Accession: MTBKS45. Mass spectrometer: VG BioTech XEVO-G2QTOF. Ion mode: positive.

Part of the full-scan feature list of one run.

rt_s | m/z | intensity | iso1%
234 | 171.992 | 4.0e2 | -
234 | 116.070 | 4.8e2 | -
234 | 159.964 | 4.3e2 | -
235 | 154.991 | 6.3e2 | -
235 | 156.968 | 3.5e2 | -
235 | 111.985 | 3.3e2 | -
236 | 89.505 | 6.2e2 | -
236 | 171.151 | 3.3e2 | -
236 | 96.962 | 5.3e2 | -
237 | 156.965 | 4.3e2 | -
237 | 90.506 | 4.2e2 | -
237 | 159.963 | 3.4e2 | -
238 | 158.003 | 5.7e2 | -
238 | 225.150 | 3.6e2 | -
238 | 182.082 | 5.5e2 | -
238 | 581.171 | 4.1e2 | -
238 | 137.987 | 3.5e2 | -
239 | 199.988 | 4.6e2 | -
239 | 89.508 | 6.9e2 | -
239 | 89.504 | 4.4e2 | -
239 | 184.986 | 4.3e2 | -
239 | 96.962 | 4.0e2 | -
239 | 225.148 | 6.3e2 | -
239 | 165.128 | 6.0e2 | 11
240 | 223.988 | 3.4e2 | -
240 | 189.129 | 3.8e2 | -
241 | 503.194 | 3.3e2 | 19
241 | 159.964 | 4.5e2 | -
242 | 116.071 | 4.7e2 | -
242 | 358.142 | 3.3e2 | -
242 | 110.524 | 3.2e2 | -
242 | 171.993 | 5.5e2 | -
243 | 579.163 | 4.0e2 | -
244 | 158.004 | 6.0e2 | -
244 | 116.072 | 4.4e2 | -
244 | 184.988 | 4.9e2 | -
245 | 184.986 | 3.2e2 | -
245 | 111.985 | 3.4e2 | -
246 | 139.989 | 3.5e2 | -
246 | 156.964 | 3.3e2 | -
247 | 154.991 | 5.6e2 | -
247 | 160.076 | 5.1e2 | -
247 | 116.069 | 4.1e2 | -
247 | 89.503 | 6.3e2 | -
247 | 89.508 | 6.4e2 | -
248 | 171.996 | 4.3e2 | -
248 | 159.964 | 3.5e2 | -
248 | 98.513 | 3.2e2 | -
248 | 110.522 | 3.3e2 | -
249 | 199.989 | 5.1e2 | -
249 | 184.987 | 4.0e2 | -
249 | 184.984 | 3.2e2 | -
250 | 171.150 | 3.9e2 | -
251 | 89.509 | 3.8e2 | -
251 | 189.130 | 3.5e2 | -
251 | 158.003 | 6.5e2 | -
251 | 171.995 | 5.8e2 | -
251 | 199.989 | 4.2e2 | -
252 | 89.507 | 5.7e2 | -
252 | 156.967 | 3.9e2 | -
253 | 96.962 | 4.7e2 | -
253 | 159.962 | 3.5e2 | -
253 | 90.507 | 3.4e2 | -
254 | 130.009 | 3.4e2 | -
254 | 111.521 | 3.2e2 | -
254 | 177.055 | 6.1e2 | -
254 | 176.047 | 4.8e2 | -
254 | 287.140 | 3.7e2 | -
254 | 379.048 | 5.0e2 | -
254 | 98.513 | 3.4e2 | -
255 | 113.965 | 6.5e2 | -
255 | 395.012 | 4.4e2 | -
255 | 435.029 | 3.2e2 | -
255 | 395.001 | 3.8e2 | -
255 | 224.071 | 3.8e2 | -
255 | 913.351 | 3.7e2 | -
255 | 436.033 | 7.1e2 | -
255 | 209.044 | 5.2e2 | -
255 | 737.095 | 4.9e2 | -
255 | 698.199 | 4.2e2 | -
255 | 325.111 | 4.0e2 | -
255 | 386.148 | 6.2e2 | -
255 | 734.075 | 4.8e2 | -
255 | 913.363 | 3.7e2 | -
255 | 393.044 | 3.4e2 | -
255 | 226.080 | 6.8e2 | -
255 | 119.050 | 3.9e2 | -
255 | 413.017 | 3.6e2 | -
255 | 633.111 | 3.5e2 | -
256 | 395.008 | 6.5e2 | -
256 | 358.112 | 6.0e2 | -
256 | 369.093 | 3.3e2 | -
256 | 364.073 | 3.2e2 | -
256 | 383.119 | 6.3e2 | -
256 | 737.087 | 5.2e2 | -
256 | 391.065 | 4.3e2 | -
256 | 518.136 | 3.3e2 | -
256 | 1415.225 | 3.8e2 | -
256 | 351.014 | 4.7e2 | -
256 | 412.008 | 4.5e2 | -
256 | 239.092 | 4.4e2 | -
256 | 231.068 | 3.2e2 | -
256 | 326.063 | 4.8e2 | -
256 | 297.059 | 3.3e2 | -
256 | 545.129 | 5.2e2 | -
256 | 1074.151 | 4.4e2 | -
256 | 369.099 | 3.8e2 | -
256 | 214.005 | 3.6e2 | -
256 | 231.976 | 6.0e2 | -
256 | 275.055 | 4.2e2 | -
256 | 680.159 | 3.9e2 | -
257 | 391.070 | 5.7e2 | -
257 | 413.013 | 4.8e2 | -
257 | 231.051 | 3.5e2 | -
257 | 441.138 | 3.5e2 | -
257 | 116.071 | 6.7e2 | -
257 | 154.992 | 6.6e2 | -
257 | 736.093 | 4.5e2 | -
257 | 435.025 | 5.6e2 | -
257 | 518.132 | 3.5e2 | -
257 | 355.067 | 5.6e2 | -
257 | 209.046 | 5.4e2 | -
257 | 231.068 | 3.5e2 | -
257 | 183.970 | 4.9e2 | -
257 | 679.160 | 4.7e2 | 60
257 | 332.119 | 3.5e2 | -
257 | 704.141 | 3.4e2 | -
257 | 158.000 | 3.3e2 | -
257 | 171.993 | 3.4e2 | -
258 | 325.105 | 4.9e2 | -
258 | 207.140 | 3.5e2 | -
258 | 326.059 | 4.9e2 | -
258 | 127.040 | 4.2e2 | -
258 | 194.056 | 3.5e2 | -
258 | 366.174 | 6.1e2 | 22
258 | 199.989 | 4.3e2 | -
258 | 350.010 | 7.0e2 | -
258 | 193.049 | 3.2e2 | -
258 | 137.988 | 3.5e2 | -
259 | 435.022 | 5.2e2 | -
259 | 171.994 | 5.0e2 | -
259 | 231.055 | 3.4e2 | -
259 | 177.055 | 6.2e2 | -
259 | 737.084 | 3.3e2 | -
259 | 397.007 | 3.6e2 | -
260 | 169.977 | 5.4e2 | -
260 | 391.064 | 4.4e2 | -
260 | 736.088 | 4.3e2 | -
260 | 297.060 | 4.2e2 | -
260 | 387.150 | 3.7e2 | -
260 | 393.997 | 4.1e2 | -
260 | 231.974 | 5.4e2 | -
260 | 209.069 | 6.8e2 | -
260 | 573.266 | 6.3e2 | -
260 | 176.047 | 5.9e2 | -
260 | 183.968 | 3.5e2 | -
261 | 364.074 | 4.4e2 | -
261 | 545.124 | 3.8e2 | -
261 | 355.061 | 3.5e2 | -
261 | 359.118 | 4.2e2 | -
261 | 223.060 | 3.7e2 | -
261 | 199.986 | 3.7e2 | -
261 | 342.083 | 3.5e2 | -
261 | 649.124 | 3.3e2 | -
261 | 383.113 | 6.5e2 | 28
261 | 513.104 | 6.1e2 | -
262 | 338.126 | 3.9e2 | -
262 | 159.965 | 3.3e2 | -
262 | 158.006 | 4.8e2 | -
262 | 90.507 | 3.7e2 | -
262 | 679.141 | 3.4e2 | -
263 | 436.029 | 4.3e2 | -
263 | 793.287 | 5.3e2 | -
263 | 383.115 | 5.0e2 | -
263 | 199.986 | 3.9e2 | -
264 | 517.141 | 3.8e2 | -
264 | 184.987 | 3.5e2 | -
264 | 355.119 | 4.2e2 | -
264 | 363.065 | 3.7e2 | -
264 | 793.297 | 4.4e2 | 26
264 | 159.963 | 3.5e2 | -
264 | 171.994 | 4.9e2 | -
265 | 513.105 | 4.2e2 | -
265 | 331.125 | 5.2e2 | -
265 | 217.108 | 4.5e2 | -
266 | 648.132 | 6.0e2 | 25
266 | 331.116 | 3.6e2 | -
266 | 199.990 | 5.1e2 | 14
266 | 171.994 | 5.7e2 | -
266 | 171.149 | 4.2e2 | -
267 | 111.986 | 3.3e2 | -
267 | 648.123 | 5.3e2 | -
267 | 339.068 | 4.3e2 | -
267 | 335.161 | 6.1e2 | -
268 | 96.962 | 4.2e2 | -
268 | 159.962 | 3.4e2 | -
268 | 199.986 | 3.8e2 | -
268 | 335.156 | 4.0e2 | -
268 | 137.988 | 5.0e2 | -
268 | 335.061 | 4.5e2 | -
